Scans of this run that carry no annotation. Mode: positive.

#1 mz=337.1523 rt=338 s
335.2164:100 251.1175:59 171.9924:58 238.2457:56 297.2210:56 128.8970:53 317.2124:52 322.3253:52 199.1356:47 243.0888:43 223.0688:42 242.8655:40 260.8489:40 239.1987:31 334.8293:23 296.2853:17

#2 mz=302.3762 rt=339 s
284.2913:100 266.2847:74 208.2191:47 109.1058:45 254.2805:44 227.0778:43 192.0897:42 255.0521:40 282.2825:40 284.6980:39 287.1945:35 282.8243:33 289.2246:33 143.1046:32 282.1354:31 221.2184:30 256.2165:28 274.0231:27 287.7107:25 210.8921:23 284.8188:23 285.1783:23

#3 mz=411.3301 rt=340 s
352.1564:100 233.0473:92 324.1713:81 300.2233:73 389.1967:73 391.1540:71 400.2057:69 216.9011:63 343.1378:63 267.0361:61 409.2521:60 219.1192:58 158.9918:56 209.7782:56 409.2199:56 369.1021:55 370.9546:55 117.9662:52 323.2226:50 395.1782:50 372.1474:47 374.0807:47

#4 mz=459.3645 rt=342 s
199.1683:100 271.9096:66 305.1740:62 341.2941:60 381.0286:57 412.2044:57 358.9590:56 256.8733:55 418.0056:55 151.1138:52 400.0589:52 336.1892:51 337.2078:51 355.1466:51 355.1166:50 233.0749:49 333.1534:49 366.9612:49 443.9810:49 419.2676:46 202.0356:41 214.9308:41

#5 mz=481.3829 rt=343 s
394.1957:100 478.2942:79 342.2984:72 470.2820:70 426.2634:67 479.1170:67 343.1456:63 479.7357:62 412.2287:55 443.2686:55 271.1359:49 249.1511:48 398.8658:46 247.0137:45 330.1242:45 444.9794:45 460.9438:45 470.3381:45 451.7838:41 462.2819:41 311.2521:40 479.2771:40

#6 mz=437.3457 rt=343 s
199.1712:100 360.2041:67 371.2195:65 434.9257:63 434.1418:53 392.2020:52 315.7085:51 164.8302:49 435.2635:48 255.0493:47 376.9846:45 418.0666:45 268.0746:44 288.9205:44 362.1440:44 149.1343:43 271.0834:43 266.0067:41 435.1581:41 381.2462:40 343.1161:38 278.1162:37

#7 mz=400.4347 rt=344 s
281.2462:100 331.1839:47 382.8442:46 109.1058:44 194.8407:42 282.2708:40 269.1440:38 299.1177:37 135.1193:36 189.1065:35 368.0822:35 332.0064:34 385.1915:34 110.8984:33 341.9778:33 264.9786:32 301.1377:32 338.1764:32 123.1148:31 276.8961:31 362.8937:30 278.8165:29

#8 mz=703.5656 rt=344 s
701.3633:100 693.0453:93 469.1775:78 668.3618:77 685.1635:75 201.1370:70 269.1766:67 405.2208:67 275.1441:65 341.4004:61 335.1972:59 632.1280:58 416.2780:57 356.2720:55 464.1871:55 700.4421:55 167.0728:54 267.1532:54 425.1176:54 656.0629:54 701.0618:54 669.3704:52

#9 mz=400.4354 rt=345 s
281.2458:100 223.9821:85 268.7131:68 282.2456:63 364.9812:62 365.3006:62 311.9611:56 209.0611:53 367.1397:51 283.2527:47 354.2017:44 313.1888:42 378.1709:41 298.7838:38 398.1145:37 285.9851:24 398.4004:23 244.0825:17 365.3272:15 394.1069:10

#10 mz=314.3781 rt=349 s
296.2912:100 297.3002:27 248.2190:26 227.0210:26 236.1162:25 110.9508:21 99.9458:20 143.0809:19 180.1609:19 279.9008:19 279.2654:18 162.1055:17 167.9562:17 193.0369:15 278.2754:15 265.1310:15 274.1056:15 256.7456:12 219.2048:12 122.1520:11 212.2525:5 258.8157:5

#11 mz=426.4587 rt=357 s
352.1335:100 99.0465:89 307.2604:84 360.9588:73 267.0454:71 323.0326:69 343.9044:69 133.0937:67 220.9547:65 351.1634:65 238.2116:64 355.2206:62 338.1612:58 342.2349:55 374.8540:55 358.1555:45 410.1617:44 385.2104:20 308.2571:16

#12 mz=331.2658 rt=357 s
253.0379:100 169.0328:94 199.0511:92 289.1565:87 329.0721:85 243.1878:83 246.9255:81 237.2146:77 149.0561:73 289.2069:71 194.8987:69 293.2071:67 160.0874:63 272.2469:62 163.9776:56 319.0610:56 216.9917:50 329.0974:35 329.2093:13

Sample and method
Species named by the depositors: Homo sapiens
MS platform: maXis
Study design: Skin swabs from many body sites of two healthy volunteers were analysed by LC-MS/MS to map the molecular composition of the skin surface in 3D. Beauty products used by the subjects and blanks are also included.
Dataset: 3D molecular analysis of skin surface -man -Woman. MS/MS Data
